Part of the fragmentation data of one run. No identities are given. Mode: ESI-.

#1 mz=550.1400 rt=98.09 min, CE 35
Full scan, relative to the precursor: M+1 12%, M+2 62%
201.8507,13
219.8271,63
454.2112,100
503.9409,2
505.3829,2
506.4104,2
512.0389,1
514.3694,25
531.2896,4
532.2743,1
535.1280,1

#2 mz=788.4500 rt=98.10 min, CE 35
279.2536,14
329.2878,12
441.2504,2
442.2805,3
443.3243,2
454.2151,4
455.2587,10
456.2172,99
457.2259,100
458.1865,68
508.4010,1
526.4188,1
741.3710,1
742.3415,4
749.5075,11
750.6515,20
751.5855,16
752.6636,6

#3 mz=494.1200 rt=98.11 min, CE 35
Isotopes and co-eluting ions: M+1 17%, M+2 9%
240.9541,1
447.3394,1
455.2226,23
456.2335,100
457.2564,47
458.3032,74
459.3862,1
475.2304,2
476.2951,2
477.2124,2
479.2856,8

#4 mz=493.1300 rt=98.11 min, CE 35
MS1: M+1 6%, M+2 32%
454.2060,43
455.2653,27
456.2470,100
457.2280,56
475.3635,2

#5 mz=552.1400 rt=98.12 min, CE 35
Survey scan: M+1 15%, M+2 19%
168.8544,3
201.9245,6
203.8678,16
219.8032,27
220.7635,8
221.8112,73
454.2033,10
455.2507,45
456.2438,100
479.1914,3
505.2039,5
507.2575,8
508.3583,3
514.3668,13
515.3146,13
516.3150,26
534.1568,4
537.4252,3

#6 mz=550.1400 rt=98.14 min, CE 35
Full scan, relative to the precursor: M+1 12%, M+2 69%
166.9532,1
201.8356,12
218.0041,1
219.8510,71
454.1915,100
477.4133,2
478.1923,1
495.1674,2
503.3339,2
505.0595,5
506.5737,1
512.1480,1
514.1890,33
518.7416,1
531.2796,2
532.1348,4
535.4046,2

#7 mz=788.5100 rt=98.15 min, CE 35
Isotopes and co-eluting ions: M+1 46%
279.3347,17
329.2404,12
441.3495,2
442.2702,2
443.2342,6
454.1782,5
455.5014,13
456.2995,73
457.2854,100
458.2890,97
508.4519,3
526.4200,5
701.4515,3
749.8209,6
750.6244,18
751.5512,9
752.4678,8
770.6160,2

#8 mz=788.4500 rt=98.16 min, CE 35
279.2703,15
329.3873,8
441.2358,3
442.3144,4
443.3963,1
454.1531,6
455.5488,15
456.2769,96
457.2272,100
458.2686,71
508.3359,1
526.6117,1
701.4620,1
742.3328,3
749.5427,12
750.5883,13
751.5270,18
752.4741,7

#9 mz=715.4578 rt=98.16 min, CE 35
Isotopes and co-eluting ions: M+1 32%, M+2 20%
393.2602,20
443.4307,13
446.1287,17
461.5566,23
573.2060,15
625.0580,18
634.2263,16
646.9039,14
654.6515,13
668.5546,44
669.4031,21
671.9328,24
678.9588,16
679.7186,16
692.0692,15
696.6979,100
697.5113,48
700.1790,19

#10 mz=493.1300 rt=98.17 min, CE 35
454.2503,48
455.2639,27
456.2386,100
457.2233,58

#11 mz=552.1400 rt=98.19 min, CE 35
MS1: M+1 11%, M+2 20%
201.8551,8
203.8886,15
219.8522,28
220.8326,9
221.7921,75
355.1420,2
454.2390,11
455.2549,37
456.3145,100
489.3083,3
506.2869,9
507.1817,6
514.2106,12
515.4715,11
516.3453,19
533.6359,7
534.5217,3
535.6967,3

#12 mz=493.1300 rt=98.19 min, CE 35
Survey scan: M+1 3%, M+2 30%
449.4170,1
454.2297,40
455.2663,23
456.2224,100
457.2389,49
458.2770,1
475.4803,2

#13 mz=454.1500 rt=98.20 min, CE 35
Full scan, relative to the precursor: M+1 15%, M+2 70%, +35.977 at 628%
198.9973,2
200.8270,100
201.9595,2
216.0159,6
256.9621,4
298.9548,3
369.2993,3
393.4335,2
407.3611,51
408.3370,25
409.4389,4
417.3052,3
418.1960,4
419.4675,12
435.2683,7
436.3062,5
438.7290,4
439.3730,31

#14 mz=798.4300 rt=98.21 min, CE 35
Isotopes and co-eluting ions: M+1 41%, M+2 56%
391.8264,5
439.3364,10
454.3206,87
468.2073,100
495.5402,6
588.5148,6
640.5536,4
696.8034,5
709.6155,4
724.5397,4
743.5131,5
750.9969,14
751.7657,25
752.5566,12
760.6635,7
762.4597,52
763.5720,6
779.9062,8

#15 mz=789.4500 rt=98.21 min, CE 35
279.1776,100
280.1641,19
329.3788,75
330.3032,9
456.1469,30
457.1790,35
458.2520,80
459.2646,24
476.4741,10
508.1204,16
526.2693,28
527.3104,9
535.2138,3
701.6358,7
750.5483,12
751.4940,10
753.5507,6
771.5271,7

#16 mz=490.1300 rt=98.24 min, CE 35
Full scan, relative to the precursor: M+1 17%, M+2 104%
452.2244,3
454.2558,100

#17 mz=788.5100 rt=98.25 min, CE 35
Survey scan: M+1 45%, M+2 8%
329.3882,18
440.8396,2
441.4656,2
443.3647,3
454.4977,6
455.4089,13
456.2447,91
457.2692,100
458.2209,83
506.8255,1
508.5018,2
526.3914,4
700.4067,2
742.5803,1
749.5757,11
750.5672,16
751.6194,17
752.5895,12

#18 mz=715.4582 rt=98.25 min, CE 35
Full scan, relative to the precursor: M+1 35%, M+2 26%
210.8684,34
329.2078,37
434.4800,42
436.0537,40
459.4884,38
461.2451,40
465.2612,52
467.6892,36
493.0078,33
607.3989,42
613.3864,66
631.6346,50
669.0507,36
669.9986,39
671.5869,100
679.3313,56
697.5958,60
712.7321,37

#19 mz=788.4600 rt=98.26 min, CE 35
279.2637,27
329.2527,16
443.3956,3
454.1531,4
455.3432,16
456.2632,90
457.2498,100
458.2974,58
476.3632,2
508.4733,4
526.4434,8
700.4781,2
742.3439,3
749.4788,9
750.4906,16
751.4831,12
752.5839,5
770.2049,3

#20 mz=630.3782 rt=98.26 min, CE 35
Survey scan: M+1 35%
231.1494,2
276.2943,1
279.3270,100
281.2714,3
335.9647,1
368.1954,8
386.2773,3
424.4387,2
476.6835,5
500.5182,1
530.6872,3
540.5538,2
562.2501,2
586.6147,2
592.1591,8
593.1834,4
594.2906,18
612.6791,2

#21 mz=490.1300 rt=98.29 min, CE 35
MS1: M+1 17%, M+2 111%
452.3114,2
454.2755,100
455.4445,2
471.5497,1

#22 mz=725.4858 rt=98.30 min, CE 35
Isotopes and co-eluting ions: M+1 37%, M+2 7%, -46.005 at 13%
238.0920,4
291.1401,4
293.3320,15
295.1164,5
299.1501,4
309.3265,5
310.3412,3
367.2309,6
372.8230,4
388.2817,8
593.2708,6
613.1713,10
667.2863,4
670.3671,3
679.2690,100
681.1370,4
704.8877,3
706.7365,3

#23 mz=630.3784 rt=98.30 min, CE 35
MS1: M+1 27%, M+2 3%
261.2735,1
279.3110,100
368.1970,5
444.7234,2
476.4063,3
540.5784,3
546.2564,1
576.3493,2
584.1171,1
592.1667,6
593.8178,3
594.4323,6
611.4153,5
612.1906,4

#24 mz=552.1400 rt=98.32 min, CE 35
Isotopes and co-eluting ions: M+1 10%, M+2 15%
203.9269,22
219.9015,17
221.7692,53
353.2068,11
456.3133,100
472.4357,14
477.4490,9
493.1821,12
507.2585,24
508.0115,12
509.2973,9
514.1099,11
515.5450,24
516.3871,48
533.4622,30
534.5357,34
537.2523,22
538.4062,14

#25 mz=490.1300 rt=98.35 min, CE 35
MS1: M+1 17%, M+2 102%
446.3736,2
452.2462,2
454.2091,100
455.2263,1
471.4600,1
472.3470,2

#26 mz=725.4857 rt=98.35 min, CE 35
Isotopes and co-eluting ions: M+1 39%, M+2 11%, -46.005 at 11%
293.3311,18
295.3211,6
327.3895,4
329.2373,16
367.0358,9
387.4494,4
403.3193,2
539.1122,3
593.0334,4
605.5471,7
649.0078,6
661.2416,4
664.9622,2
678.3979,7
679.3443,100
681.3435,2
689.0215,8
707.1030,11

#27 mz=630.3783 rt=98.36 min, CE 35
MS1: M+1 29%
207.1095,1
279.2635,100
279.9692,2
293.1338,1
350.0861,1
368.2856,10
476.3712,4
562.1329,3
567.3459,1
573.6466,4
584.3136,2
585.5756,1
592.1865,1
594.4440,5
598.4992,1
610.2584,1
611.3828,3
612.5308,3

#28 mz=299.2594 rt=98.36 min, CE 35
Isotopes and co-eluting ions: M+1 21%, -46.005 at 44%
171.1937,3
184.0065,2
186.9281,2
198.2360,3
199.1307,3
227.2295,9
235.2311,2
237.2172,4
239.2901,4
253.2336,78
256.8902,3
261.8195,4
267.2231,3
272.2532,2
281.2276,100
282.1033,2
283.1650,14
284.0154,4

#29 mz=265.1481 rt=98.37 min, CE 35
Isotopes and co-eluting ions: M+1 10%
96.8869,100
178.2107,1
221.2570,1
223.0638,2
237.2314,3
247.1171,5

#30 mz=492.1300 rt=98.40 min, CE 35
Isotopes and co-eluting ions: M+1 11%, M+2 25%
446.3096,1
454.2216,41
455.2556,24
456.2497,100
457.3073,2
473.4312,2
474.3568,4
475.4860,1

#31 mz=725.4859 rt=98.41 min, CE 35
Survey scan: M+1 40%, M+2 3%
293.2813,24
295.2473,11
309.3385,4
367.2269,16
373.1622,3
373.8764,9
384.3719,3
401.2750,4
405.4080,4
431.3309,4
478.4716,6
579.8366,3
661.2961,4
679.3401,100
681.4009,5
688.1943,4
690.6412,3
708.3549,8

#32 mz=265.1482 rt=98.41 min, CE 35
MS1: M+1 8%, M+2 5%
96.8951,100
219.2291,2
221.1136,2
237.1583,1
246.9294,9

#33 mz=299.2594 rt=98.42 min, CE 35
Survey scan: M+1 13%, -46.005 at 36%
114.8640,2
171.1629,3
182.9583,2
184.0563,2
185.8958,3
199.1963,5
226.9433,9
237.2940,3
253.2735,57
257.1717,4
261.9702,12
263.1022,16
264.0120,14
279.2003,3
280.1734,7
281.2825,100
283.0352,11
284.3241,2

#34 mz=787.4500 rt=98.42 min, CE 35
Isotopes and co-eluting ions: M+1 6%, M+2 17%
441.3974,3
442.3802,1
454.1626,9
455.2440,11
456.2296,100
457.2122,25
748.5997,8
749.8003,5
750.6517,11
751.6091,5

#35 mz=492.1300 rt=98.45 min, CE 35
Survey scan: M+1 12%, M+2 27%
454.2147,47
455.3484,26
456.3135,100

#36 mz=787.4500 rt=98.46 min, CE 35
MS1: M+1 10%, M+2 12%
441.1691,3
454.2741,8
455.3593,14
456.2506,100
457.2045,27
748.5704,5
749.5554,6
750.5406,11
751.5497,8

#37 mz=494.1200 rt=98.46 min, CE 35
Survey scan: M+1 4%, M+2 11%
202.7940,1
372.3772,1
431.2406,2
434.3391,2
437.4082,1
448.1946,2
449.6714,3
450.3371,2
451.3175,1
455.2515,7
456.1838,100
457.2670,29
458.1769,66
459.1761,2
475.4010,7
476.3742,5
477.7181,2
479.2591,8

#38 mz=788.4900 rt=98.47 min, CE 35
279.3512,81
327.2187,3
329.3154,36
443.0829,5
455.5482,9
456.2537,78
457.2129,95
458.1779,100
508.4274,7
526.2363,14
673.9269,4
701.2125,5
741.9244,3
749.3442,10
750.3082,18
751.4809,28
752.5255,20
770.1640,6

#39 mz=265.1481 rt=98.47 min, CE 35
79.9660,16
123.1249,4
152.0000,3
177.1120,6
183.1105,4
195.1174,13
197.2113,70
213.0616,12
221.2357,16
223.0506,22
237.0575,24
246.9765,100
247.8586,6

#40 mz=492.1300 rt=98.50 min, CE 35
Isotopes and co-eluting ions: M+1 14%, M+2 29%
447.4423,4
454.2201,47
455.4084,27
456.2624,100
457.1438,3
473.3543,3
475.3923,2
477.3486,2

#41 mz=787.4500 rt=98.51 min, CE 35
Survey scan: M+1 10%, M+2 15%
280.3358,1
295.2995,3
327.2375,2
441.0181,2
454.0759,10
455.2625,15
456.2628,100
457.3047,33
459.3539,1
680.9986,1
699.6580,4
727.3732,1
746.7722,2
748.4401,7
749.5152,5
750.6932,6
751.6840,3
753.2387,2

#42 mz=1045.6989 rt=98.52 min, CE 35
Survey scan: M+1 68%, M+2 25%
311.3364,31
605.6483,100
650.5029,23
695.5834,21
735.6140,28
819.9418,43
895.9070,43
902.8965,89
971.3579,41
980.7125,56
987.7085,83
1001.6771,48
1007.1184,23
1009.7631,61
1028.2139,68

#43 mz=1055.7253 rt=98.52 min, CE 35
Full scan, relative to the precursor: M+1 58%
309.3779,14
545.5372,26
739.3290,13
755.4400,15
757.8061,28
853.3917,55
867.6808,29
905.9583,14
979.5529,43
1001.9976,16
1009.5952,100
1011.9077,49

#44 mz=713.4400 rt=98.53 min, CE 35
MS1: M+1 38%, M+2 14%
219.0267,51
394.9161,19
458.2214,32
459.3965,37
460.3751,28
463.3508,25
477.7676,37
530.6276,100
573.3528,23
659.3824,35
663.2096,28
666.7452,23
669.4291,96
671.5206,34
676.9808,75
695.3666,37
696.0113,26
697.6572,19

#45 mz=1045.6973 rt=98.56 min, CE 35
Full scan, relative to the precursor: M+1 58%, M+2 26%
311.6596,100
349.3423,17
447.2826,31
534.2089,37
936.1030,24

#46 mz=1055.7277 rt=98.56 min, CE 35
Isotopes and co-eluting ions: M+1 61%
386.2575,36
660.8468,27
702.0229,27
729.5468,15
825.3550,25
846.5870,10
883.4509,10
941.2849,42
981.5409,100
990.0155,58
1001.7891,32
1020.1387,44

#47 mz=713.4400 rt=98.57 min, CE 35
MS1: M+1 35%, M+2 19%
228.2272,35
287.1366,35
315.1356,45
357.3334,34
375.0706,41
392.3546,50
445.4346,50
459.3600,100
460.4501,67
482.5342,60
553.6785,35
623.5172,50
655.5596,36
659.2702,49
667.3593,53
669.5668,51
677.3900,63
683.4876,43

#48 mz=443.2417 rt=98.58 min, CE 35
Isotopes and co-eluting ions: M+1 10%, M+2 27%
178.9114,6
195.1056,8
243.1149,7
277.3328,6
314.9025,6
334.9593,11
339.0970,7
343.3911,7
353.2884,43
355.2702,13
369.4163,16
383.2839,9
387.4105,100
389.4701,28
399.2347,18
407.1734,17
424.9846,25
425.7455,33

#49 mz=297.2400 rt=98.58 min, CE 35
161.1527,2
169.8418,1
182.9662,54
184.0625,9
198.1938,3
213.1341,2
225.2014,7
226.0158,3
237.2258,2
239.2002,2
251.1532,2
253.2787,100
254.2488,1
261.1707,3
261.8370,8
279.3211,52

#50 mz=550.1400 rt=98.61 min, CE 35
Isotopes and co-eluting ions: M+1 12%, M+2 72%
166.8388,3
201.7903,13
217.9095,1
219.8146,64
265.1525,1
454.1892,100
457.1907,1
469.9885,2
504.2515,2
505.1502,2
512.3964,1
514.1660,31
531.4594,4
532.3860,5

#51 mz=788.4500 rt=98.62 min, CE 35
279.3470,16
329.3474,11
441.2911,5
442.2590,3
454.1824,6
455.5428,28
456.2445,90
457.2691,100
458.1878,59
508.4492,2
526.2441,2
701.5640,2
742.4410,3
749.6325,13
750.4921,19
751.4763,15
752.6428,11

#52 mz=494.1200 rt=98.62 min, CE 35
455.2637,26
456.2123,100
457.2674,50
458.1848,61
459.3851,1
475.4769,1
476.2292,3
477.4532,1
479.1722,5

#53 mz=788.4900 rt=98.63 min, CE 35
279.2997,15
329.2791,17
441.3372,3
442.3010,2
443.3177,2
454.2977,6
455.3484,7
456.2455,91
457.2827,100
458.2954,74
508.3724,3
526.4554,3
742.1118,2
749.8371,9
750.5568,15
751.5447,14
752.5714,8
770.7963,2

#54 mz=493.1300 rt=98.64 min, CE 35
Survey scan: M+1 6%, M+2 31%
454.2277,43
455.2336,29
456.2392,100
457.2259,58
458.3997,2
475.3816,4
476.4278,1

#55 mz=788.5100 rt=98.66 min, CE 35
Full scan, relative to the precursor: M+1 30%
279.3257,64
329.2819,52
443.2955,4
454.3310,4
455.1898,15
456.2360,68
457.2498,68
458.1741,100
465.3424,4
508.3740,5
526.3635,7
701.3596,7
709.9744,3
742.3979,8
749.5800,4
750.6979,24
751.7595,6
752.6553,10

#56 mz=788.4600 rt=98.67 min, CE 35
279.3177,21
329.3834,16
441.3185,3
442.3275,3
443.2023,2
454.1198,4
455.4833,19
456.3601,100
457.2260,86
458.3138,85
476.2490,2
508.3920,2
526.3920,3
700.5579,2
749.6113,11
750.4694,19
751.5250,12
752.6157,10

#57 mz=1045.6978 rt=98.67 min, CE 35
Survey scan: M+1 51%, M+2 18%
329.2159,22
502.4413,33
659.4817,46
788.4846,29
789.8641,77
881.6759,29
895.7622,72
927.8459,33
935.4584,100
941.5768,74
977.2793,70
981.0317,24
999.5518,64
1001.3353,25
1009.4729,27
1017.4374,31
1027.1943,42
1027.8927,33

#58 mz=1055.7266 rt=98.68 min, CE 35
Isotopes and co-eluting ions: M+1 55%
494.3717,42
537.4390,53
539.3212,36
637.7511,23
715.3810,10
767.2738,17
772.4380,32
953.4252,21
955.9854,14
997.4420,66
999.6309,15
1009.4899,30
1017.8013,34
1019.5549,31
1036.0864,42
1037.3289,100
1040.4720,33
1047.2532,35

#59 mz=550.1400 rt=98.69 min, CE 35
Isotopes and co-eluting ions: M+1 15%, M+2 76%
166.9324,1
201.9006,13
217.9225,2
219.8222,63
453.1219,1
454.2760,100
503.6607,1
504.3809,1
505.2175,2
506.3351,1
513.5746,6
514.2601,23
515.1440,1
532.1893,3

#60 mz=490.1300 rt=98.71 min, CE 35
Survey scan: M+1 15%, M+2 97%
452.2480,2
454.1877,100

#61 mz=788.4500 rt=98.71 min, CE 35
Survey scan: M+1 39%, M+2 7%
279.2606,6
329.2312,7
441.1716,2
442.2539,3
443.2990,1
454.2579,5
455.3212,11
456.2207,88
457.2583,100
458.2145,64
701.2773,1
742.4783,2
749.4985,13
750.5076,11
751.5507,17
752.5363,8

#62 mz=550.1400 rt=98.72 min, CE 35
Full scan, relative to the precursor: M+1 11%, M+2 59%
166.8624,1
201.7735,17
219.8401,73
262.8717,1
454.2026,100
465.1093,1
493.6813,1
503.2857,2
504.3223,3
505.2719,2
506.3813,4
512.4284,2
514.2493,28
531.5192,4
532.4066,5
533.4727,1

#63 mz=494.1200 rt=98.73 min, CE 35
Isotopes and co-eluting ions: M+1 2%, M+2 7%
241.0104,2
455.2709,27
456.2300,100
457.2256,63
458.2353,74
475.3409,2
476.2247,1
477.2045,2
479.2240,12

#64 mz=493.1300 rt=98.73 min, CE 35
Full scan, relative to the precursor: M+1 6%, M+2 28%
454.2597,46
455.2466,22
456.2428,100
457.2765,39
475.3740,1

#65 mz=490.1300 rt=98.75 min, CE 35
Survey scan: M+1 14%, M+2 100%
452.3261,2
454.1992,100

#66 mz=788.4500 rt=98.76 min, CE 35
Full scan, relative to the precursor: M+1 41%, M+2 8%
329.2826,7
441.2980,3
442.2533,3
443.2018,1
454.4756,5
455.3344,11
456.2742,100
457.2269,95
458.2608,57
741.6985,1
742.5396,2
749.6598,9
750.5292,12
751.5889,17
752.4307,3
770.4487,2

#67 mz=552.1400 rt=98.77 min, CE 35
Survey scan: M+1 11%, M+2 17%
167.0181,2
201.7889,8
203.8917,22
219.8353,29
220.9388,10
221.8542,66
454.2414,15
455.2861,47
456.2311,100
467.4600,2
506.3465,2
507.2659,7
508.1840,3
514.3250,15
515.3995,15
516.3077,19
534.1768,11
537.2767,3

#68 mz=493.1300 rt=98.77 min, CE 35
454.2311,46
455.2285,33
456.2193,100
457.2574,58
475.4301,2

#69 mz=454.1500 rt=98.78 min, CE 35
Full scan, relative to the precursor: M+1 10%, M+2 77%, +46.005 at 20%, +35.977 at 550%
200.8305,100
201.9062,3
215.9054,4
218.9679,2
221.0430,1
243.0383,3
270.9838,1
326.9771,1
341.2398,1
369.3223,2
407.4068,32
408.3581,13
410.7813,3
417.3970,3
419.2483,12
435.3748,10
436.4140,3
439.2350,29

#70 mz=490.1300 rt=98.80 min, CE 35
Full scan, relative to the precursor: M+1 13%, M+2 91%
452.3579,1
453.1613,1
454.1980,100

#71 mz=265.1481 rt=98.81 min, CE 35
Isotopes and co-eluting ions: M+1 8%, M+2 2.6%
96.8854,100
237.0862,1
247.0528,2

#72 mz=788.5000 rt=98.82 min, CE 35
279.2952,59
329.3565,61
442.3158,5
454.2092,3
455.3660,7
456.2498,73
457.2404,75
458.2735,100
476.3979,7
506.5374,2
526.4958,7
681.0499,4
701.6487,7
742.5938,2
750.4909,32
751.4759,11
752.5942,13
771.7275,3

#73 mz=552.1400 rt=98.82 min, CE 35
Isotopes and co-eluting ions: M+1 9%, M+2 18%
201.9116,8
203.9031,22
219.9442,35
220.9419,7
221.8883,72
454.2785,14
455.3555,47
456.3593,100
505.1295,6
506.3035,4
507.4633,12
508.4316,8
514.4810,11
516.2744,28
533.5158,8
534.2496,8
535.9936,4
537.3979,9

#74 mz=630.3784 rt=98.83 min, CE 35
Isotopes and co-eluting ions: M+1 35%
265.2771,2
279.2993,100
299.1132,2
300.0242,2
368.3506,5
402.2198,2
466.9933,3
476.1227,2
572.2504,3
584.1635,12
586.2277,5
592.1862,6
594.1469,15
607.8278,4
609.5635,3
612.2316,16
613.4039,5
626.4867,2

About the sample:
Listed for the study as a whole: food metagenome, blank sample
MS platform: LTQ-FT (Thermo Fisher Scientific)
This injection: organism: food metagenome; food: Tofu
Title: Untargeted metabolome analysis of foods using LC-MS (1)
